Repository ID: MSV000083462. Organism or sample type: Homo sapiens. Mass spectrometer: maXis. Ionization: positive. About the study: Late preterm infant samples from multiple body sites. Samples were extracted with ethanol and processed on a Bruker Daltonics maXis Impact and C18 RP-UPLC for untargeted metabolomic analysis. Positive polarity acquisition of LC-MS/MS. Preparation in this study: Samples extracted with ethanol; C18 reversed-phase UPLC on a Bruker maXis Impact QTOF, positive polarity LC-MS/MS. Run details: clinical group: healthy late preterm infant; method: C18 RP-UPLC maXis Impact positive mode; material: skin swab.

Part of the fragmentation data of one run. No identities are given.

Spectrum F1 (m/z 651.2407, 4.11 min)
335.194 -> 2, 337.115 -> 100, 338.118 -> 20, 339.123 -> 2, 648.382 -> 13, 648.884 -> 8, 649.385 -> 4

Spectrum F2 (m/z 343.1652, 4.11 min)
105.038 -> 100, 107.052 -> 4, 125.062 -> 4, 135.084 -> 3, 145.109 -> 4, 151.121 -> 3, 163.080 -> 83, 164.083 -> 13, 221.122 -> 3

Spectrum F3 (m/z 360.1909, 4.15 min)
95.055 -> 4, 105.037 -> 58, 106.042 -> 4, 109.072 -> 5, 135.084 -> 5, 151.080 -> 4, 163.080 -> 100, 164.083 -> 14

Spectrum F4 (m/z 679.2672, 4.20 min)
89.061 -> 3, 133.091 -> 4, 177.120 -> 2, 335.199 -> 2, 337.115 -> 52, 337.211 -> 3, 338.118 -> 8, 348.115 -> 2, 351.221 -> 3, 363.188 -> 3, 365.147 -> 100, 365.204 -> 6, 366.151 -> 24, 367.148 -> 3, 367.185 -> 2, 367.221 -> 5, 509.262 -> 2, 677.387 -> 2

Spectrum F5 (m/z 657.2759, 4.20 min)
107.053 -> 5, 123.047 -> 4, 133.070 -> 7, 149.059 -> 4, 155.074 -> 4, 181.055 -> 100, 182.058 -> 12, 199.068 -> 13, 247.093 -> 4, 337.114 -> 13, 338.120 -> 7, 339.122 -> 5, 343.114 -> 12, 345.141 -> 4, 345.174 -> 4, 347.193 -> 4, 654.333 -> 4, 655.338 -> 4

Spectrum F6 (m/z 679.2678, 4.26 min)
205.053 -> 2, 243.106 -> 2, 335.193 -> 7, 337.049 -> 2, 337.116 -> 57, 338.116 -> 11, 351.220 -> 4, 363.187 -> 4, 363.219 -> 4, 365.148 -> 100, 365.199 -> 3, 366.153 -> 23, 367.150 -> 5, 367.219 -> 4

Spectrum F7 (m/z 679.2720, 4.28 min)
181.058 -> 1, 335.189 -> 5, 337.116 -> 45, 338.120 -> 9, 339.124 -> 2, 351.225 -> 4, 352.227 -> 1, 361.176 -> 2, 363.189 -> 2, 363.226 -> 2, 365.147 -> 100, 365.206 -> 5, 366.151 -> 21, 367.158 -> 4, 367.213 -> 3, 409.190 -> 1

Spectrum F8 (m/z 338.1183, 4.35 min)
97.070 -> 14, 119.092 -> 18, 149.059 -> 15, 149.103 -> 27, 167.075 -> 26, 215.031 -> 23, 285.076 -> 15, 335.190 -> 43, 336.197 -> 100, 338.116 -> 41

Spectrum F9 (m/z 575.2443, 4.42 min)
261.118 -> 31, 262.121 -> 4, 335.193 -> 4, 337.116 -> 100, 338.118 -> 21, 339.120 -> 4, 365.146 -> 6, 366.147 -> 2

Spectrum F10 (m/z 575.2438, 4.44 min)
233.090 -> 1, 261.117 -> 32, 262.121 -> 4, 335.194 -> 4, 337.047 -> 2, 337.115 -> 100, 338.119 -> 18, 339.121 -> 2, 365.149 -> 10, 366.149 -> 3

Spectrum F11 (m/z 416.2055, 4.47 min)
99.048 -> 8, 105.038 -> 13, 107.089 -> 7, 125.099 -> 8, 133.106 -> 5, 145.053 -> 5, 149.064 -> 100, 150.068 -> 10, 165.097 -> 5, 191.075 -> 6, 191.112 -> 5, 193.088 -> 6, 209.127 -> 5, 233.082 -> 6, 233.111 -> 6, 413.237 -> 7

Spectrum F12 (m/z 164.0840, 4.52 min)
77.042 -> 14, 78.046 -> 2, 95.053 -> 27, 96.056 -> 1, 105.039 -> 100, 106.042 -> 8

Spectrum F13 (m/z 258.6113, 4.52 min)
77.043 -> 3, 95.053 -> 6, 105.037 -> 100, 106.041 -> 9, 133.022 -> 2, 160.995 -> 7, 163.081 -> 42, 164.084 -> 5, 179.008 -> 16, 180.011 -> 2, 197.018 -> 35, 198.024 -> 4, 209.076 -> 2, 211.034 -> 3, 215.029 -> 50, 216.035 -> 3, 229.046 -> 4, 233.040 -> 3

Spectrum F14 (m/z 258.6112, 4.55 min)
95.055 -> 3, 105.037 -> 100, 106.041 -> 10, 133.022 -> 3, 149.018 -> 2, 160.994 -> 5, 163.080 -> 50, 164.084 -> 6, 179.007 -> 17, 191.066 -> 2, 197.018 -> 30, 198.025 -> 2, 211.036 -> 2, 215.029 -> 43, 216.033 -> 4, 219.022 -> 2, 229.045 -> 2, 233.044 -> 3

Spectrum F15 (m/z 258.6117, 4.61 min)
95.053 -> 3, 105.038 -> 100, 106.042 -> 9, 112.995 -> 3, 131.007 -> 4, 160.997 -> 13, 163.081 -> 45, 164.082 -> 3, 179.008 -> 29, 180.012 -> 3, 189.050 -> 3, 191.065 -> 6, 197.019 -> 58, 198.022 -> 4, 215.030 -> 91, 216.033 -> 9, 229.045 -> 3, 233.039 -> 5

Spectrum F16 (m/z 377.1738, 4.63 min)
105.037 -> 28, 145.074 -> 10, 160.997 -> 10, 163.080 -> 5, 179.007 -> 25, 191.066 -> 15, 197.019 -> 48, 197.090 -> 22, 206.096 -> 9, 209.075 -> 15, 215.029 -> 73, 255.060 -> 8, 258.109 -> 100, 260.110 -> 5, 277.084 -> 10, 295.093 -> 53, 296.100 -> 6, 313.107 -> 31

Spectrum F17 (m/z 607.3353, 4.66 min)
247.094 -> 3, 261.119 -> 10, 262.118 -> 3, 269.113 -> 6, 277.225 -> 4, 287.126 -> 10, 295.234 -> 3, 351.197 -> 9, 365.149 -> 10, 366.152 -> 18, 367.151 -> 4, 367.223 -> 5, 369.208 -> 32, 370.211 -> 10, 387.218 -> 100, 388.220 -> 20, 389.222 -> 5, 607.333 -> 6

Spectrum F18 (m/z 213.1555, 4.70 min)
77.041 -> 11, 81.073 -> 6, 95.054 -> 17, 95.088 -> 4, 105.037 -> 100, 106.040 -> 9, 149.064 -> 37

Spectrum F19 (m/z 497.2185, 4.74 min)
117.071 -> 1, 175.116 -> 2, 259.102 -> 16, 260.105 -> 2, 261.118 -> 100, 262.121 -> 13, 263.122 -> 1, 317.149 -> 2, 377.170 -> 3, 378.172 -> 1, 437.192 -> 6, 438.194 -> 1, 495.268 -> 1, 497.215 -> 6

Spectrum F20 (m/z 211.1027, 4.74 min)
81.074 -> 4, 95.052 -> 15, 105.037 -> 100, 106.040 -> 5, 135.121 -> 5, 149.065 -> 72, 150.066 -> 4

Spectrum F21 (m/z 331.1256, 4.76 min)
81.073 -> 1, 95.088 -> 1, 105.037 -> 24, 106.042 -> 2, 109.070 -> 1, 121.108 -> 2, 123.084 -> 1, 131.090 -> 2, 133.106 -> 1, 137.100 -> 1, 149.064 -> 100, 150.068 -> 7, 215.032 -> 2, 331.125 -> 16

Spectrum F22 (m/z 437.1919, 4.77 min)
125.098 -> 2, 133.105 -> 3, 175.117 -> 11, 193.127 -> 2, 227.131 -> 1, 235.139 -> 15, 236.143 -> 4, 243.090 -> 2, 245.150 -> 2, 246.148 -> 2, 317.146 -> 5, 347.123 -> 1, 377.170 -> 18, 378.172 -> 3, 435.177 -> 100, 435.254 -> 10, 435.285 -> 16, 437.188 -> 11

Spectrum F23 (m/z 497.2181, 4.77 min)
95.052 -> 2, 117.073 -> 3, 133.105 -> 4, 157.104 -> 3, 175.117 -> 6, 257.120 -> 2, 259.102 -> 100, 260.105 -> 17, 261.118 -> 100, 262.122 -> 13, 285.079 -> 2, 317.146 -> 7, 377.170 -> 12, 437.193 -> 14, 438.195 -> 5, 495.237 -> 2, 495.306 -> 2, 497.216 -> 13

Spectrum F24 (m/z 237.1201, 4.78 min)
77.043 -> 3, 95.053 -> 5, 105.037 -> 100, 106.042 -> 3, 123.049 -> 2, 149.014 -> 2, 163.081 -> 24, 189.051 -> 2, 215.030 -> 4, 227.067 -> 5

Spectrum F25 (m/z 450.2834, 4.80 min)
97.105 -> 11, 107.088 -> 8, 125.099 -> 65, 135.087 -> 9, 153.093 -> 8, 171.107 -> 26, 189.118 -> 49, 190.121 -> 7, 197.016 -> 6, 227.135 -> 88, 228.139 -> 13, 245.146 -> 100, 246.149 -> 18, 267.131 -> 6, 397.241 -> 13, 398.242 -> 6, 415.246 -> 26, 448.265 -> 6

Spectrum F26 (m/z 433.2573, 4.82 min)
83.089 -> 8, 97.105 -> 27, 107.090 -> 11, 125.100 -> 59, 126.102 -> 8, 135.086 -> 10, 149.066 -> 15, 153.096 -> 16, 171.107 -> 44, 175.113 -> 13, 189.118 -> 59, 227.135 -> 96, 228.139 -> 17, 235.142 -> 15, 245.146 -> 100, 246.149 -> 16, 397.231 -> 18, 415.248 -> 11

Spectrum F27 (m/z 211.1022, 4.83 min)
95.051 -> 13, 105.037 -> 100, 106.042 -> 4, 149.065 -> 53, 152.067 -> 6, 153.074 -> 4

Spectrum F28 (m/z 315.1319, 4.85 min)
105.037 -> 29, 106.041 -> 1, 149.064 -> 100, 150.068 -> 8, 151.067 -> 1, 152.065 -> 2, 153.075 -> 6, 181.069 -> 2, 209.066 -> 26, 210.070 -> 4, 215.032 -> 2, 253.094 -> 8, 254.099 -> 1, 263.091 -> 1

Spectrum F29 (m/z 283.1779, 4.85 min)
105.048 -> 6, 107.052 -> 100, 108.056 -> 12, 121.070 -> 6, 133.067 -> 9, 147.086 -> 10, 189.129 -> 6, 215.028 -> 10, 245.076 -> 5

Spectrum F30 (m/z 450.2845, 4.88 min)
97.105 -> 23, 107.089 -> 5, 125.100 -> 43, 126.104 -> 5, 143.111 -> 6, 153.097 -> 5, 171.107 -> 18, 189.119 -> 39, 227.134 -> 100, 228.138 -> 16, 245.146 -> 50, 246.149 -> 9, 397.234 -> 20, 398.239 -> 6, 415.248 -> 29, 416.255 -> 6, 447.254 -> 7, 447.284 -> 6

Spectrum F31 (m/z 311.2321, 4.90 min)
105.038 -> 42, 117.073 -> 6, 119.093 -> 6, 121.105 -> 12, 125.100 -> 5, 135.084 -> 5, 135.120 -> 5, 145.106 -> 6, 147.117 -> 5, 149.064 -> 100, 149.101 -> 9, 151.116 -> 7, 163.117 -> 5, 209.066 -> 6, 215.031 -> 8, 275.210 -> 6, 293.221 -> 12, 309.208 -> 5

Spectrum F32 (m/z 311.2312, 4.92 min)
91.058 -> 10, 95.087 -> 9, 105.038 -> 54, 105.074 -> 6, 109.105 -> 13, 111.046 -> 8, 121.106 -> 12, 125.099 -> 8, 135.122 -> 10, 147.122 -> 7, 149.064 -> 100, 149.098 -> 6, 153.095 -> 7, 155.111 -> 7, 165.099 -> 8, 193.129 -> 6, 235.087 -> 9, 293.215 -> 10

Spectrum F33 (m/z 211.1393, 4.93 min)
95.052 -> 12, 105.037 -> 100, 106.042 -> 5, 149.065 -> 61, 150.070 -> 8, 152.066 -> 4

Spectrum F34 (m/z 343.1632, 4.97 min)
95.052 -> 6, 105.037 -> 100, 105.073 -> 5, 106.040 -> 4, 109.068 -> 7, 125.102 -> 6, 135.050 -> 13, 149.066 -> 23, 161.102 -> 4, 163.081 -> 92, 164.083 -> 11, 167.110 -> 5, 179.075 -> 15, 193.131 -> 7, 197.018 -> 4, 211.139 -> 9, 285.107 -> 6, 293.220 -> 9

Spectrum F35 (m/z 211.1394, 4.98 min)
77.042 -> 7, 81.071 -> 5, 84.964 -> 4, 91.057 -> 7, 95.052 -> 19, 105.038 -> 100, 106.039 -> 10, 149.064 -> 73, 150.069 -> 7

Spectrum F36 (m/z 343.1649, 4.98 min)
91.058 -> 5, 105.037 -> 81, 106.040 -> 9, 107.091 -> 4, 109.105 -> 5, 125.096 -> 4, 135.049 -> 8, 149.067 -> 14, 163.080 -> 100, 164.085 -> 4, 179.079 -> 9, 193.128 -> 8, 211.139 -> 7, 215.032 -> 8, 247.098 -> 6, 267.063 -> 5, 285.109 -> 6, 291.205 -> 4

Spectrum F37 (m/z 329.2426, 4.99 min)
93.074 -> 5, 95.089 -> 4, 105.037 -> 21, 107.088 -> 4, 109.106 -> 6, 125.101 -> 4, 139.113 -> 9, 149.064 -> 100, 149.102 -> 6, 151.118 -> 4, 155.111 -> 4, 157.126 -> 10, 165.132 -> 3, 173.123 -> 4, 175.118 -> 3, 193.128 -> 11, 211.139 -> 9, 293.222 -> 14

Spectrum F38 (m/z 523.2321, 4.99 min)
117.072 -> 7, 133.105 -> 7, 143.088 -> 10, 157.107 -> 9, 159.120 -> 11, 201.131 -> 15, 202.137 -> 7, 247.093 -> 7, 261.119 -> 7, 283.144 -> 12, 331.072 -> 6, 343.161 -> 17, 403.184 -> 30, 463.210 -> 70, 464.211 -> 12, 520.340 -> 16, 521.352 -> 37, 523.231 -> 100

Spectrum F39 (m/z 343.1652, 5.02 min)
95.048 -> 5, 105.037 -> 100, 106.040 -> 5, 145.105 -> 4, 149.064 -> 27, 149.099 -> 7, 163.080 -> 80, 164.078 -> 7, 165.133 -> 6, 179.076 -> 6, 205.133 -> 5, 211.142 -> 6

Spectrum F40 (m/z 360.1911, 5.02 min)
105.037 -> 62, 106.042 -> 7, 149.026 -> 10, 149.064 -> 56, 150.068 -> 5, 153.096 -> 5, 163.055 -> 5, 163.081 -> 100, 164.085 -> 7, 179.078 -> 5, 193.054 -> 8

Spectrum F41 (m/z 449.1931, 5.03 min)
125.099 -> 4, 139.116 -> 4, 189.117 -> 4, 203.134 -> 5, 227.132 -> 6, 233.082 -> 3, 241.148 -> 2, 245.148 -> 4, 247.093 -> 2, 259.161 -> 4, 260.171 -> 2, 333.104 -> 27, 334.109 -> 4, 411.249 -> 2, 429.257 -> 3, 447.249 -> 8, 447.286 -> 5, 449.193 -> 100

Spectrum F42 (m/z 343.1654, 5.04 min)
95.054 -> 5, 105.037 -> 86, 106.041 -> 5, 107.088 -> 6, 109.106 -> 4, 135.122 -> 4, 145.100 -> 4, 149.066 -> 17, 163.081 -> 100, 163.117 -> 5, 179.076 -> 6

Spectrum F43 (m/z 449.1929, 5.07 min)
93.075 -> 3, 97.106 -> 4, 139.115 -> 3, 149.063 -> 4, 227.137 -> 4, 228.141 -> 3, 229.077 -> 15, 233.090 -> 3, 245.141 -> 3, 247.090 -> 3, 259.157 -> 4, 271.211 -> 4, 333.103 -> 9, 429.256 -> 3, 446.256 -> 3, 447.250 -> 10, 447.303 -> 4, 449.192 -> 100

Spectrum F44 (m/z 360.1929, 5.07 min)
105.037 -> 69, 106.040 -> 5, 107.088 -> 6, 121.100 -> 5, 131.089 -> 5, 149.063 -> 12, 150.067 -> 6, 161.104 -> 8, 163.080 -> 100, 197.017 -> 6

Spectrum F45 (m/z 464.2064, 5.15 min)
105.038 -> 13, 125.099 -> 5, 129.060 -> 4, 149.029 -> 28, 149.064 -> 100, 150.065 -> 13, 153.096 -> 5, 189.123 -> 5, 193.092 -> 8, 227.133 -> 7, 233.086 -> 8, 249.118 -> 11, 305.149 -> 6, 403.222 -> 4, 461.231 -> 13, 462.264 -> 5, 462.303 -> 4

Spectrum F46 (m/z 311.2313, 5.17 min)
95.052 -> 9, 105.036 -> 43, 105.076 -> 11, 106.044 -> 6, 107.089 -> 8, 109.067 -> 5, 109.106 -> 7, 145.106 -> 8, 149.065 -> 100, 149.101 -> 12, 151.118 -> 8, 215.029 -> 9, 237.114 -> 8, 275.211 -> 7, 309.209 -> 5

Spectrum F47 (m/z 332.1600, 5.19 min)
105.037 -> 27, 106.040 -> 2, 121.032 -> 12, 122.037 -> 2, 137.101 -> 1, 149.064 -> 100, 150.068 -> 10, 165.060 -> 20, 166.064 -> 1, 179.009 -> 1, 215.027 -> 2, 285.075 -> 1

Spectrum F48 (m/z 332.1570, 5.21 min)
105.037 -> 24, 106.040 -> 1, 121.032 -> 23, 122.036 -> 4, 149.064 -> 100, 150.068 -> 9, 151.074 -> 1, 165.060 -> 34, 166.063 -> 5

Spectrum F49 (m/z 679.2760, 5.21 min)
165.058 -> 2, 335.196 -> 4, 335.231 -> 3, 337.115 -> 29, 338.117 -> 7, 347.193 -> 2, 349.205 -> 4, 351.227 -> 2, 353.111 -> 100, 353.244 -> 2, 354.115 -> 11, 363.193 -> 2, 365.147 -> 62, 365.205 -> 2, 366.152 -> 11, 367.130 -> 7, 387.223 -> 2, 677.410 -> 4

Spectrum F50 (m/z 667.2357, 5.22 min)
143.075 -> 2, 227.148 -> 6, 228.149 -> 2, 335.194 -> 7, 335.227 -> 6, 337.115 -> 94, 338.118 -> 17, 339.120 -> 2, 347.192 -> 2, 353.110 -> 100, 354.113 -> 15, 355.118 -> 4, 489.226 -> 6, 549.248 -> 7, 550.253 -> 2, 609.268 -> 12, 610.268 -> 4, 665.374 -> 2

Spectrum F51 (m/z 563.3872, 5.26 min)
131.090 -> 1, 143.097 -> 1, 149.069 -> 2, 189.120 -> 2, 213.119 -> 3, 227.139 -> 3, 233.085 -> 1, 245.145 -> 2, 261.118 -> 3, 323.194 -> 2, 337.111 -> 2, 353.115 -> 4, 354.111 -> 1, 415.249 -> 2, 447.283 -> 2, 525.286 -> 1, 561.355 -> 12, 563.391 -> 100

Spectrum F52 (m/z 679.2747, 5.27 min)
149.064 -> 3, 335.227 -> 4, 337.070 -> 4, 337.115 -> 54, 337.209 -> 4, 338.118 -> 9, 353.111 -> 4, 363.187 -> 3, 365.147 -> 100, 366.153 -> 23, 366.210 -> 2, 367.128 -> 8, 367.158 -> 6, 367.215 -> 4, 387.181 -> 5, 409.174 -> 9, 410.188 -> 2, 677.408 -> 4

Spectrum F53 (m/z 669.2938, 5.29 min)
169.105 -> 7, 227.150 -> 17, 228.154 -> 4, 287.173 -> 6, 309.154 -> 4, 337.114 -> 14, 353.111 -> 12, 369.181 -> 7, 409.170 -> 6, 429.203 -> 8, 489.224 -> 12, 490.230 -> 4, 549.247 -> 29, 550.252 -> 8, 609.270 -> 56, 610.277 -> 19, 667.351 -> 4, 669.293 -> 100

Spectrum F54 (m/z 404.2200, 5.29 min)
83.055 -> 2, 85.031 -> 5, 93.074 -> 17, 103.057 -> 2, 105.073 -> 100, 106.078 -> 9, 111.048 -> 10, 119.053 -> 7, 121.069 -> 96, 122.072 -> 7, 129.059 -> 12, 147.069 -> 8, 153.037 -> 5, 163.080 -> 3, 175.051 -> 3, 226.077 -> 3, 267.132 -> 3, 286.106 -> 3

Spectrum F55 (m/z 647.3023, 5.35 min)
105.075 -> 2, 149.064 -> 4, 169.105 -> 2, 227.148 -> 5, 261.117 -> 7, 287.175 -> 3, 331.198 -> 2, 333.210 -> 2, 335.187 -> 4, 335.228 -> 5, 337.115 -> 100, 337.211 -> 2, 338.118 -> 11, 409.175 -> 74, 410.179 -> 22, 411.179 -> 2, 645.367 -> 3, 645.406 -> 2

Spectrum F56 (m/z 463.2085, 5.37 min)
125.100 -> 3, 135.123 -> 2, 151.119 -> 2, 217.152 -> 2, 233.085 -> 3, 243.063 -> 2, 243.093 -> 6, 244.097 -> 2, 255.166 -> 4, 261.116 -> 3, 341.171 -> 2, 347.121 -> 16, 348.125 -> 3, 349.121 -> 2, 460.347 -> 3, 461.268 -> 6, 461.303 -> 3, 463.208 -> 100

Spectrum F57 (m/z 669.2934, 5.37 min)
169.106 -> 7, 227.148 -> 13, 245.159 -> 4, 287.175 -> 5, 337.111 -> 4, 353.206 -> 5, 353.242 -> 5, 369.177 -> 6, 429.203 -> 11, 489.223 -> 23, 490.231 -> 6, 549.245 -> 29, 550.249 -> 9, 609.271 -> 55, 610.274 -> 22, 611.283 -> 5, 667.354 -> 6, 669.293 -> 100

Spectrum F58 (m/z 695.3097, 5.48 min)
253.168 -> 21, 254.173 -> 6, 337.113 -> 9, 351.224 -> 7, 365.148 -> 9, 371.226 -> 11, 379.207 -> 6, 409.177 -> 5, 455.223 -> 13, 575.259 -> 23, 576.265 -> 8, 635.289 -> 45, 636.291 -> 15, 637.296 -> 5, 693.339 -> 6, 693.381 -> 7, 693.438 -> 6, 695.308 -> 100

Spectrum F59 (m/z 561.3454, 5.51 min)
125.099 -> 44, 157.092 -> 24, 171.108 -> 38, 175.102 -> 35, 189.118 -> 82, 213.118 -> 51, 227.135 -> 100, 231.130 -> 31, 245.148 -> 36, 355.225 -> 40, 369.240 -> 23, 371.221 -> 23, 373.234 -> 49, 387.248 -> 37, 401.229 -> 42, 525.318 -> 20, 543.333 -> 35, 559.340 -> 36

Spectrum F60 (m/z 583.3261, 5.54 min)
123.085 -> 5, 125.101 -> 7, 227.132 -> 9, 267.167 -> 7, 269.140 -> 7, 337.114 -> 48, 338.118 -> 15, 343.166 -> 6, 347.196 -> 6, 395.215 -> 24, 396.220 -> 5, 409.229 -> 5, 523.235 -> 5, 580.342 -> 6, 580.381 -> 8, 581.342 -> 26, 581.385 -> 19, 583.330 -> 100
